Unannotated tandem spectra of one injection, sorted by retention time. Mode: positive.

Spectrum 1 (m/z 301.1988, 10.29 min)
81.070(55); 89.058(65); 93.071(62); 95.085(80); 130.066(51); 131.067(54); 145.051(51); 146.061(127); 147.090(70); 175.064(90); 176.067(46); 183.085(52); 186.057(62); 189.074(47); 209.096(42); 240.231(54); 259.057(55); 301.200(1000)

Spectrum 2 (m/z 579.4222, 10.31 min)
149.137(51); 151.152(31); 173.144(27); 211.130(65); 284.158(27); 363.252(71); 381.261(162); 382.263(34); 391.201(41); 391.286(74); 392.290(88); 399.348(33); 409.295(368); 410.296(95); 426.226(26); 523.878(28); 525.889(32); 543.368(27); 577.381(47); 577.409(36); 577.515(63); 579.423(1000)

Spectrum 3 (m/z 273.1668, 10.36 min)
103.092(43); 159.067(245); 168.070(60); 172.076(78); 174.055(76); 175.062(234); 186.056(88); 188.068(90); 232.061(80); 235.012(43); 258.151(94); 273.166(1000)

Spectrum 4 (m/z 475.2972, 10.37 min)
120.080(222); 166.086(144); 179.006(55); 210.078(188); 211.088(55); 213.065(123); 236.093(130); 251.047(824); 252.052(118); 259.206(42); 281.217(45); 296.920(45); 307.110(1000); 308.113(238); 357.153(42); 363.171(877); 364.176(243); 420.235(45); 427.264(50); 461.326(62); 473.345(47); 475.297(47)

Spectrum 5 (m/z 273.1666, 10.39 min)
88.077(82); 144.993(83); 146.062(70); 148.084(86); 159.067(141); 174.053(75); 175.068(136); 176.068(55); 201.145(60); 232.061(86); 273.166(1000)

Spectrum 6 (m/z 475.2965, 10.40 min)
98.983(46); 115.071(52); 120.080(222); 161.135(42); 166.086(140); 208.132(46); 214.065(40); 220.098(52); 251.046(992); 252.049(123); 260.160(39); 307.109(940); 308.110(284); 356.935(67); 363.171(1000); 364.177(216); 365.175(57); 368.216(44); 401.262(41); 419.231(55); 473.328(46); 475.296(82)

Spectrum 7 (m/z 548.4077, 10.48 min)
162.055(33); 184.076(52); 186.090(50); 197.082(31); 199.101(33); 211.094(36); 258.160(25); 260.164(1000); 261.166(289); 262.169(24); 268.170(374); 269.175(42); 270.184(70); 284.164(466); 285.166(210); 286.176(51); 286.232(23); 288.197(68); 294.181(37); 298.345(32); 546.401(47); 548.404(30)

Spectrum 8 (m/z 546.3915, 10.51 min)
85.099(14); 121.063(19); 159.073(15); 160.075(13); 162.054(28); 174.087(13); 196.075(31); 197.079(27); 260.163(1000); 261.168(112); 262.170(22); 266.152(60); 268.168(73); 269.172(26); 284.163(19); 294.186(49); 295.189(21); 337.265(14); 428.398(14); 481.264(13); 544.393(17); 546.398(49)

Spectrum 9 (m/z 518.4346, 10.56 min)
67.051(18); 89.059(17); 103.078(20); 123.044(32); 183.062(19); 191.064(17); 207.169(18); 236.096(36); 252.120(19); 255.121(20); 258.149(241); 259.155(47); 260.158(19); 275.193(17); 296.236(21); 363.172(48); 419.246(16); 422.129(18); 422.381(38); 453.366(18); 498.366(22); 518.433(1000)

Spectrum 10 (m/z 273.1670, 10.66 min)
146.066(86); 149.057(52); 159.068(138); 172.075(98); 175.065(128); 176.064(46); 184.117(76); 188.067(54); 189.076(52); 214.122(45); 215.153(54); 256.131(49); 273.166(1000)

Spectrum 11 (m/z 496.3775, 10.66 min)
159.068(37); 162.055(11); 232.133(107); 233.138(18); 260.079(10); 260.164(1000); 261.167(178); 262.166(20); 286.181(13); 288.192(13); 494.345(21); 494.571(17); 496.378(22)

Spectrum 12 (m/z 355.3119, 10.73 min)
97.102(34); 101.059(38); 131.085(34); 158.085(93); 159.090(101); 165.161(38); 171.097(56); 243.190(51); 340.295(42); 353.318(33); 355.313(1000)

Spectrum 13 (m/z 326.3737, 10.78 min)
184.203(79); 186.221(234); 229.099(27); 249.216(27); 266.154(23); 267.044(24); 326.374(1000)

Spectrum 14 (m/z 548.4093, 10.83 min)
95.085(33); 123.039(34); 162.056(101); 172.076(34); 179.064(33); 184.092(36); 197.140(46); 260.165(186); 261.163(114); 268.171(82); 270.186(53); 285.122(39); 286.180(1000); 287.186(185); 288.197(119); 289.197(76); 295.143(39); 313.233(41); 373.248(32); 452.356(35); 518.388(34); 548.402(72)

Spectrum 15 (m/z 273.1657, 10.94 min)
130.068(65); 159.063(190); 159.079(112); 160.069(112); 169.090(52); 175.068(118); 230.143(56); 273.166(1000)

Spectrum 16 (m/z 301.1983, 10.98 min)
91.056(143); 113.061(61); 117.068(51); 179.144(46); 188.072(55); 285.170(48); 301.199(1000)

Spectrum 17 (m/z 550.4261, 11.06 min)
104.990(17); 156.085(20); 160.077(23); 171.123(15); 177.162(15); 183.066(50); 184.075(27); 197.085(34); 212.113(15); 268.169(1000); 269.172(252); 270.184(160); 271.192(26); 272.196(20); 284.170(24); 285.165(20); 286.179(46); 299.354(16); 357.269(17); 548.469(28); 548.845(18); 550.420(18)

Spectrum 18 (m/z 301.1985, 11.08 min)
117.070(158); 157.090(64); 167.103(62); 284.164(70); 297.952(64); 301.198(1000)

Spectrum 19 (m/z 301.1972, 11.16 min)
117.069(45); 157.080(48); 177.125(44); 201.078(49); 255.159(61); 256.231(42); 299.344(41); 301.197(1000)

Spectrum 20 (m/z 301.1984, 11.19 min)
121.091(40); 240.231(59); 255.156(81); 301.197(1000)

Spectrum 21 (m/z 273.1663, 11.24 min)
157.040(39); 171.117(44); 174.057(89); 175.061(155); 180.104(39); 232.058(173); 271.152(48); 273.167(1000)

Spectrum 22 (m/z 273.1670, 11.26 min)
87.043(81); 123.079(45); 132.101(57); 140.973(58); 144.990(165); 149.096(52); 159.065(51); 160.030(45); 172.074(51); 175.062(73); 190.095(51); 212.205(61); 254.250(55); 256.130(84); 273.168(1000)

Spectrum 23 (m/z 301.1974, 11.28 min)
146.059(35); 155.085(39); 175.077(35); 242.235(42); 255.159(36); 256.164(34); 284.168(38); 301.200(1000)

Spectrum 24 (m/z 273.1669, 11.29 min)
125.107(111); 130.038(53); 145.998(100); 159.067(154); 170.099(68); 172.074(61); 188.070(166); 214.229(65); 226.163(54); 233.177(53); 273.167(1000)

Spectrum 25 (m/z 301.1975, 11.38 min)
146.059(46); 147.069(62); 157.044(50); 163.117(46); 210.087(49); 218.050(47); 228.099(49); 241.246(81); 252.265(64); 255.155(81); 301.199(1000)

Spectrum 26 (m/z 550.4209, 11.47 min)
162.056(29); 268.170(31); 270.185(17); 286.179(179); 287.182(32); 288.194(1000); 289.198(235); 290.202(32); 298.346(10); 299.353(11); 548.334(11); 548.441(14); 550.425(33)

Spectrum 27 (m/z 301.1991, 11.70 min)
98.058(50); 182.117(51); 301.198(1000)

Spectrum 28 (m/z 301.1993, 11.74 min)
115.055(48); 124.113(46); 159.118(57); 200.199(48); 240.231(52); 299.360(73); 301.200(1000)

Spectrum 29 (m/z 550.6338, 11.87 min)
128.044(17); 130.161(14); 182.186(13); 196.130(13); 211.071(16); 232.064(14); 296.203(36); 298.352(27); 314.180(14); 334.225(19); 407.203(21); 421.325(13); 444.123(14); 461.245(17); 548.418(14); 550.633(1000)

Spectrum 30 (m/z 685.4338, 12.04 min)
683.425(29); 685.435(1000)

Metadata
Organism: Pseudomonas aeruginosa
Acquired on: impact
Study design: Pseudomonas aeruginosa PAO1 was grown statically for 72 h in nine artificial sputum media formulations and LB to compare secondary metabolite production. Each medium had growth wells and cell-free control wells. A follow-up compared SCFM1 with SCFM1 plus porcine gastric mucin.
Preparation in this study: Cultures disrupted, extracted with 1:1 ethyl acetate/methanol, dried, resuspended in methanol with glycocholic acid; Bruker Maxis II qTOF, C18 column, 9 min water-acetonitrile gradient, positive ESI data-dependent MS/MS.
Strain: PAO1
Time: 72 h
Porcine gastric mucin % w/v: 1
Setting: static 24-well plate, 37 C
Medium: ASMDM artificial sputum medium
Study: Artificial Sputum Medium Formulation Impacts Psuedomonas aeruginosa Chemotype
